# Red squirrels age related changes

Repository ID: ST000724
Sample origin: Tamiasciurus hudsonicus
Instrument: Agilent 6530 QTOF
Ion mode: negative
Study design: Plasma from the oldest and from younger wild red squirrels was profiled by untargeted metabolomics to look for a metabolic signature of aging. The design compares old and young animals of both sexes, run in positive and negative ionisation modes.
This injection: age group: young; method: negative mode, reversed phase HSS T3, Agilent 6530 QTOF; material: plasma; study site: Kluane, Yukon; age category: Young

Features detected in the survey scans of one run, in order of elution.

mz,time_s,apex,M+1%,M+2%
431.281,1302,2.6e3,34,-
333.204,1302,3.1e3,-,-
502.291,1302,2.7e3,28,-
313.235,1302,2.2e3,21,-
828.538,1302,1.8e3,-,-
443.225,1302,1.4e3,31,-
620.274,1303,4.1e3,38,44
698.290,1303,3.0e3,31,-
634.246,1303,2.9e3,57,-
269.212,1303,2.4e3,18,-
688.259,1303,1.8e3,34,52
359.224,1303,1.7e3,-,-
648.263,1303,1.6e3,42,-
692.269,1303,1.5e3,-,-
766.275,1303,1.1e3,-,-
892.557,1303,1.1e3,47,-
129.936,1303,2.3e3,-,-
481.282,1303,1.3e3,-,-
277.144,1303,1.1e3,-,-
277.150,1304,1.1e3,-,-
279.868,1304,1.1e3,-,-
136.892,1305,2.1e3,-,-
542.252,1305,2.0e3,38,-
401.234,1305,1.1e3,-,-
527.196,1305,9.8e2,-,-
117.928,1305,2.1e3,-,-
378.270,1305,2.1e3,-,-
316.947,1305,9.9e2,-,-
134.893,1306,4.0e3,-,-
119.908,1306,2.3e3,-,-
379.258,1306,1.5e3,-,-
538.315,1306,4.3e3,-,-
956.975,1306,1.7e3,-,-
407.278,1306,1.2e3,-,-
238.931,1306,1.0e3,-,-
221.945,1306,1.0e3,-,-
299.222,1307,4.7e3,21,-
477.253,1307,2.5e3,-,-
201.888,1307,1.1e3,-,-
528.285,1307,9.9e2,51,-
118.927,1307,1.2e3,-,-
553.407,1307,9.8e2,-,-
437.291,1308,6.0e3,30,-
298.156,1308,2.4e3,-,-
527.265,1308,1.4e3,-,-
517.232,1308,1.0e3,-,-
433.221,1309,1.4e3,-,-
355.203,1309,1.9e3,-,-
555.425,1309,1.6e3,-,-
478.168,1309,1.2e3,-,-
451.259,1309,1.0e3,-,-
319.227,1310,5.2e3,21,-
446.229,1310,2.3e3,-,-
586.315,1310,2.3e3,44,-
248.961,1310,2.2e3,-,-
110.976,1310,1.9e3,-,-
337.072,1310,1.4e3,-,-
465.105,1310,1.4e3,-,-
327.041,1310,1.2e3,-,-
131.047,1310,1.2e3,-,-
455.249,1310,1.1e3,-,-
471.121,1310,1.0e3,-,-
320.067,1310,5.0e3,-,-
329.125,1310,4.7e3,-,-
257.129,1310,4.5e3,14,-
365.230,1310,4.4e3,24,-
319.077,1310,3.4e3,-,-
489.317,1310,3.3e3,28,-
399.347,1310,2.8e3,28,-
403.135,1310,2.4e3,-,-
557.308,1310,2.1e3,-,-
550.309,1310,2.1e3,-,-
450.266,1310,2.1e3,-,-
551.294,1310,2.1e3,-,-
356.062,1310,1.6e3,-,-
619.282,1310,1.4e3,-,-
381.258,1310,1.3e3,29,-
295.158,1310,1.3e3,-,-
579.420,1310,1.3e3,-,-
380.167,1310,1.2e3,-,-
436.199,1310,1.1e3,-,-
643.489,1310,1.1e3,-,-
359.220,1310,1.1e3,-,-
329.040,1310,1.0e3,-,-
347.102,1311,2.7e3,26,49
314.119,1311,1.7e3,-,-
852.464,1311,1.6e3,-,-
283.227,1311,1.5e3,-,-
366.092,1311,1.1e3,-,-
847.449,1311,1.0e3,-,-
264.160,1311,9.8e2,-,-
501.273,1311,3.9e3,-,-
895.557,1311,3.3e3,58,19
784.475,1311,3.3e3,50,-
688.262,1311,2.4e3,30,36
655.445,1311,1.8e3,-,-
419.164,1311,1.6e3,-,-
854.548,1311,1.3e3,-,-
756.250,1311,1.2e3,-,-
397.180,1312,4.0e3,-,-
